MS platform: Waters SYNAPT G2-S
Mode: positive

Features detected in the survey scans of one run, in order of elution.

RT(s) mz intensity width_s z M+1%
709 724.055 4.3e2 8 - -
709 840.651 3.7e2 32 1 51
710 920.740 8.0e2 25 1 61
710 683.511 4.6e2 36 - -
710 813.599 3.8e2 27 - -
710 865.677 3.8e2 19 - -
710 815.656 3.5e2 14 - -
710 739.566 3.5e2 10 - -
711 747.559 9.1e2 21 - -
711 761.604 6.3e2 9 - -
711 557.408 5.9e2 52 - -
711 780.708 5.1e2 21 - -
711 768.709 4.5e2 41 - -
711 187.145 4.5e2 47 - -
711 473.303 3.9e2 8 - -
711 522.377 3.8e2 8 - -
711 806.726 3.8e2 23 - -
711 814.636 3.5e2 15 - -
712 732.510 1.3e3 76 - -
712 566.388 7.4e2 14 - -
712 871.738 4.0e2 12 - -
712 856.722 3.5e2 55 - -
713 171.149 7.7e2 98 - -
713 864.683 4.0e2 16 - -
713 506.187 3.6e2 49 - -
713 746.541 3.5e2 14 - -
713 709.415 3.4e2 18 - -
714 445.263 1.0e3 106 - -
714 906.686 8.4e2 18 1 48
714 601.440 5.7e2 8 - -
714 556.441 4.0e2 64 - -
714 731.573 3.8e2 9 - -
716 733.515 6.4e2 20 - -
716 801.647 4.1e2 21 - -
717 862.662 7.7e2 14 1 53
717 826.627 7.6e2 11 - -
717 395.167 6.1e2 137 - -
717 705.467 5.2e2 9 - -
717 866.691 5.0e2 22 - -
717 719.531 4.5e2 14 - -
717 690.488 3.6e2 26 - -
718 308.207 3.8e2 50 - -
718 574.541 3.8e2 13 - -
718 813.628 3.8e2 14 - -
719 365.137 6.6e2 15 - -
719 770.563 6.5e2 32 - -
719 891.665 5.2e2 19 - -
719 539.375 4.9e2 8 - -
719 482.405 4.0e2 67 - -
719 790.589 3.6e2 19 - -
719 103.076 3.5e2 29 - -
719 746.562 3.4e2 20 - -
720 747.549 7.0e2 29 1 70
720 689.475 5.9e2 8 - -
720 788.594 3.9e2 14 - -
720 678.480 3.7e2 37 - -
720 820.562 3.7e2 27 - -
721 566.393 6.2e2 7 - -
721 863.658 4.6e2 19 - -
721 839.657 4.1e2 42 - -
721 917.696 4.0e2 46 - -
722 719.522 8.7e2 6 - -
722 645.460 8.3e2 15 - -
722 814.590 5.7e2 28 - -
722 368.426 4.1e2 50 - -
722 728.606 3.9e2 31 - -
722 743.522 3.7e2 27 - -
723 494.566 2.6e3 8 1 38
723 738.563 4.6e2 9 - -
723 905.684 4.5e2 24 - -
723 351.142 4.1e2 33 - -
723 695.488 3.9e2 28 - -
723 892.671 3.5e2 33 - -
724 601.434 7.0e2 50 - -
724 731.579 5.2e2 4 1 64
724 381.109 3.7e2 41 - -
725 818.632 1.0e3 17 1 47
725 775.617 7.3e2 16 - -
725 864.675 5.9e2 34 - -
725 594.368 5.7e2 45 - -
725 792.617 4.1e2 10 - -
725 305.303 3.9e2 12 - -
725 871.654 3.9e2 49 - -
725 656.495 3.6e2 21 - -
726 689.485 8.2e2 9 - -
726 820.648 5.2e2 17 - -
726 775.602 5.0e2 13 - -
728 493.349 8.1e2 55 - -
728 801.635 5.5e2 54 - -
728 792.706 5.5e2 16 - -
728 701.532 4.7e2 48 - -
728 649.484 4.5e2 10 - -
728 710.596 4.1e2 27 - -
728 952.728 4.0e2 23 1 65
728 151.097 3.9e2 79 - -
728 677.516 3.8e2 21 - -
728 700.573 3.5e2 30 - -
729 827.652 5.4e2 10 1 80
729 686.550 5.3e2 15 - -
730 827.645 5.7e2 10 1 77
730 871.741 4.6e2 21 - -
730 577.450 4.5e2 12 - -
730 664.510 4.2e2 7 - -
731 731.521 5.0e2 31 - -
731 815.659 4.1e2 14 - -
731 802.646 3.7e2 32 - -
732 505.183 1.1e3 206 - -
732 776.626 5.5e2 22 1 59
732 774.605 5.3e2 10 - -
732 783.600 5.0e2 21 - -
732 195.123 4.2e2 52 - -
732 335.127 4.0e2 27 - -
732 517.429 3.7e2 14 - -
732 748.565 3.7e2 9 - -
732 658.509 3.6e2 69 - -
733 304.300 1.1e3 195 - -
733 667.451 6.5e2 5 - -
733 445.269 5.5e2 6 - -
733 727.538 3.7e2 19 - -
733 715.478 3.4e2 60 - -
734 733.522 8.5e2 5 - -
734 199.181 5.2e2 38 - -
734 645.454 4.9e2 11 - -
735 751.570 1.2e3 13 2 109
735 706.506 5.0e2 30 - -
735 577.442 4.7e2 48 - -
735 788.581 4.0e2 20 - -
735 311.294 4.0e2 60 - -
735 291.141 3.7e2 67 - -
736 745.538 7.4e2 7 - -
736 771.559 4.9e2 8 - -
736 777.541 3.9e2 35 - -
736 175.133 3.6e2 31 - -
737 489.289 8.3e2 24 1 36
737 752.580 5.8e2 6 - -
737 551.369 5.1e2 11 - -
737 740.674 4.2e2 17 - -
737 388.394 4.0e2 54 - -
737 468.389 3.7e2 10 - -
737 813.601 3.6e2 6 - -
738 663.461 9.4e2 12 - -
738 539.380 6.9e2 38 - -
738 714.585 5.1e2 15 - -
738 638.475 4.8e2 7 - -
738 773.571 4.3e2 10 - -
738 827.633 4.2e2 8 - -
738 724.610 3.6e2 31 - -
739 813.634 5.2e2 13 - -
739 215.126 5.0e2 69 - -
739 822.666 4.6e2 34 1 53
739 458.275 4.5e2 75 - -
739 865.680 3.8e2 50 - -
739 758.225 3.5e2 23 1 51
740 638.485 6.2e2 18 - -
740 745.543 5.4e2 28 - -
740 735.533 5.2e2 17 - -
740 512.381 4.4e2 24 - -
740 700.523 3.6e2 17 1 72
741 506.317 8.6e2 37 - -
741 814.597 5.6e2 28 1 48
741 719.530 5.6e2 11 - -
742 734.539 6.0e2 28 - -
742 703.546 4.8e2 11 - -
742 790.640 4.3e2 50 - -
742 570.459 4.3e2 12 - -
742 647.487 4.0e2 13 - -
742 414.268 3.4e2 16 - -
744 747.557 7.0e2 14 1 54
744 733.545 5.7e2 27 - -
744 442.301 5.2e2 28 - -
744 827.656 5.1e2 12 - -
744 839.289 5.0e2 25 - -
744 429.284 4.6e2 11 - -
744 696.575 4.1e2 49 - -
744 778.640 4.1e2 18 - -
744 850.250 3.8e2 5 - -
744 594.456 3.6e2 51 - -
744 539.356 3.6e2 46 - -
744 858.703 3.5e2 16 - -
744 383.317 3.5e2 19 - -
744 908.709 3.5e2 7 - -
745 640.587 5.5e3 8 1 43
745 539.382 1.6e3 6 1 34
745 523.413 1.0e3 5 - -
745 733.535 6.0e2 25 - -
745 788.641 5.7e2 13 - -
745 600.469 3.9e2 66 - -
746 726.536 9.7e2 19 1 36
746 809.568 7.4e2 15 1 61
746 787.621 5.4e2 19 - -
746 173.078 4.6e2 82 - -
746 664.458 3.6e2 27 - -
746 308.207 3.4e2 24 - -
747 826.618 6.8e2 15 - -
747 820.651 6.2e2 6 - -
747 793.594 5.4e2 21 1 48
747 664.505 3.5e2 10 - -
748 692.495 6.7e2 22 - -
748 335.168 5.7e2 47 - -
748 739.576 4.6e2 14 - -
748 677.475 4.4e2 41 - -
748 828.658 4.3e2 17 - -
748 909.702 3.8e2 17 - -
748 773.563 3.6e2 23 - -
749 517.335 6.2e2 131 - -
749 756.634 5.6e2 12 1 67
749 891.668 5.3e2 23 - -
749 689.498 5.2e2 8 - -
749 809.576 5.1e2 13 - -
749 684.204 4.2e2 48 - -
749 313.186 4.1e2 67 - -
749 718.559 3.9e2 25 - -
749 626.660 3.6e2 22 - -
749 719.557 3.6e2 17 - -
749 790.589 3.5e2 22 - -
749 730.573 3.5e2 6 - -
750 536.165 3.7e3 5 1 51
750 553.636 6.4e2 17 - -
750 281.051 5.4e2 5 - -
750 870.640 5.2e2 11 - -
750 280.097 5.1e2 19 - -
750 735.541 4.9e2 8 - -
750 727.527 4.7e2 6 - -
750 747.570 4.1e2 14 - -
750 503.107 3.8e2 4 - -
751 537.165 1.6e3 4 - -
751 667.456 7.3e2 10 - -
751 675.519 5.3e2 27 1 68
751 742.617 4.7e2 21 - -
752 691.491 1.4e3 18 - -
752 610.578 1.3e3 6 1 40
752 789.634 8.1e2 40 - -
752 734.529 7.0e2 18 - -
752 670.562 6.5e2 12 1 42
752 593.419 6.4e2 24 - -
752 906.683 4.2e2 6 - -
752 615.581 4.1e2 12 - -
752 506.187 4.1e2 33 - -
752 435.199 4.0e2 11 - -
752 870.738 3.8e2 59 - -
752 782.585 3.6e2 6 - -
753 782.607 5.1e2 12 - -
754 666.603 8.2e2 25 - -
754 747.545 7.1e2 12 - -
754 689.488 6.5e2 11 - -
754 665.387 4.8e2 7 - -
754 476.406 4.4e2 6 - -
754 863.653 4.4e2 10 - -
754 887.710 4.3e2 29 - -
754 418.265 3.7e2 9 - -
755 692.619 4.4e2 12 - -
755 523.472 4.3e2 40 - -
755 670.556 3.9e2 25 - -
755 550.415 3.5e2 25 - -
756 354.285 5.7e2 13 - -
756 694.540 4.7e2 32 - -
756 908.705 4.2e2 28 - -
756 706.505 3.6e2 9 - -
757 577.336 8.2e2 18 - -
757 698.593 4.2e2 17 - -
757 628.503 3.5e2 15 - -
758 946.753 5.1e2 26 - -
758 687.561 3.5e2 7 - -
760 732.512 1.4e3 51 - -
760 717.504 6.7e2 68 - -
760 781.596 5.2e2 15 - -
760 733.576 4.8e2 47 - -
760 902.730 4.5e2 10 - -
760 877.718 4.5e2 18 - -
760 788.628 4.3e2 17 - -
760 309.278 4.2e2 54 - -
760 905.686 3.8e2 12 - -
760 831.642 3.8e2 17 - -
761 782.598 9.0e2 56 - -
761 780.593 8.7e2 20 2 108
761 283.263 5.7e2 7 - -
761 673.500 3.9e2 12 - -
761 612.643 3.7e2 14 - -
762 827.640 7.5e2 4 - -
762 694.551 4.3e2 35 - -
762 806.725 3.9e2 18 - -
762 236.168 3.9e2 36 - -
762 545.461 3.5e2 15 - -
763 483.220 5.4e2 70 - -
763 733.542 5.1e2 11 - -
763 761.567 4.7e2 44 - -
763 557.409 4.3e2 44 - -
764 672.537 4.8e2 8 - -
764 693.529 4.4e2 17 - -
764 512.377 4.1e2 30 - -
764 720.522 4.0e2 25 - -
764 638.394 3.5e2 50 - -
765 689.472 8.1e2 13 1 50
765 395.167 6.7e2 35 - -
765 814.589 4.2e2 21 - -
765 577.437 4.1e2 11 1 45
766 664.507 3.7e2 20 - -
766 816.588 3.5e2 24 - -
766 179.064 3.5e2 15 - -
767 876.714 5.4e2 19 - -
768 284.332 9.3e2 24 - -
768 357.212 7.8e2 79 - -
768 667.563 5.1e2 8 - -
768 891.679 5.0e2 25 - -
768 689.532 4.6e2 26 - -
768 351.140 4.3e2 32 - -
768 677.475 4.2e2 14 - -
768 775.627 3.5e2 8 - -
768 790.595 3.5e2 24 - -
769 826.623 8.3e2 21 - -
769 645.460 7.1e2 17 - -
769 381.110 3.4e2 30 - -
770 621.366 6.8e2 9 - -
770 1084.808 6.1e2 11 1 81
770 759.558 4.5e2 13 - -
770 815.661 4.4e2 21 - -
770 832.242 3.7e2 17 - -
770 775.584 3.7e2 19 - -
771 600.432 1.4e3 29 - -
771 733.529 6.2e2 10 - -
772 1040.784 8.7e2 17 1 71
772 594.371 4.6e2 18 - -
772 864.682 4.3e2 18 - -
772 368.426 3.8e2 26 - -
772 715.492 3.8e2 9 - -
773 1014.770 5.7e2 16 - -
773 761.571 5.6e2 12 - -
773 309.280 5.6e2 12 - -
773 801.647 4.7e2 9 1 63
773 914.676 4.1e2 17 - -
773 783.600 4.1e2 20 - -
773 858.702 4.0e2 13 - -
773 635.486 3.8e2 14 - -
773 508.581 3.7e2 8 - -
774 705.505 7.6e2 36 1 57
774 789.634 6.8e2 8 1 53
774 402.359 5.6e2 8 - -
774 614.484 4.4e2 24 - -
774 776.629 3.9e2 15 - -
776 509.324 1.5e3 39 - -
776 970.739 9.9e2 9 - -
776 578.660 8.9e2 22 - -
776 489.287 7.6e2 16 - -
776 577.443 6.5e2 11 - -
776 665.388 5.0e2 18 - -
776 815.648 4.8e2 45 - -
776 488.395 4.6e2 15 - -
776 870.750 4.5e2 7 - -
776 668.618 4.5e2 14 - -
776 718.513 4.4e2 8 - -
776 395.209 4.3e2 14 - -
776 705.542 4.3e2 15 - -
776 775.619 4.3e2 11 - -
776 268.263 4.2e2 6 - -
776 727.541 4.0e2 29 - -
776 717.561 3.8e2 61 - -
776 761.609 3.8e2 27 1 70
776 667.461 3.8e2 6 - -
776 743.520 3.6e2 12 - -
776 820.560 3.4e2 12 1 59
776 791.581 3.4e2 11 - -
777 1040.776 1.0e3 16 1 40
777 997.757 9.6e2 9 1 33
777 682.514 6.2e2 14 1 58
777 430.387 4.6e2 10 - -
777 762.571 3.9e2 11 - -
777 908.696 3.7e2 8 - -
778 600.434 1.3e3 10 - -
778 649.483 5.1e2 12 - -
778 734.537 3.6e2 8 - -
779 996.757 1.9e3 9 1 53
779 719.523 7.3e2 18 1 45
779 645.463 6.1e2 12 - -
779 579.662 4.4e2 19 - -
779 771.568 3.7e2 25 - -
780 570.597 2.7e3 9 1 55
780 230.248 1.6e3 193 - -
780 926.715 7.4e2 8 1 39
780 258.280 6.9e2 80 - -
780 504.439 6.1e2 4 - -
780 971.744 5.0e2 12 - -
780 493.353 4.5e2 10 - -
781 952.732 1.3e3 6 1 58
781 273.077 8.1e2 3 - -
781 462.291 6.2e2 48 - -
781 608.383 3.4e2 18 - -
782 549.412 4.8e3 5 1 40
782 544.457 4.5e3 5 - -
782 355.285 2.3e3 4 - -
782 383.317 1.1e3 4 - -
782 240.233 7.1e2 7 - -
782 172.095 5.0e2 12 - -
782 792.592 4.9e2 21 - -
782 882.687 4.5e2 16 - -
783 131.064 1.6e3 8 - -
783 124.088 1.5e3 7 - -
783 187.145 5.4e2 7 - -
783 489.291 5.3e2 6 - -
783 149.074 4.6e2 7 - -
783 159.059 4.5e2 5 - -
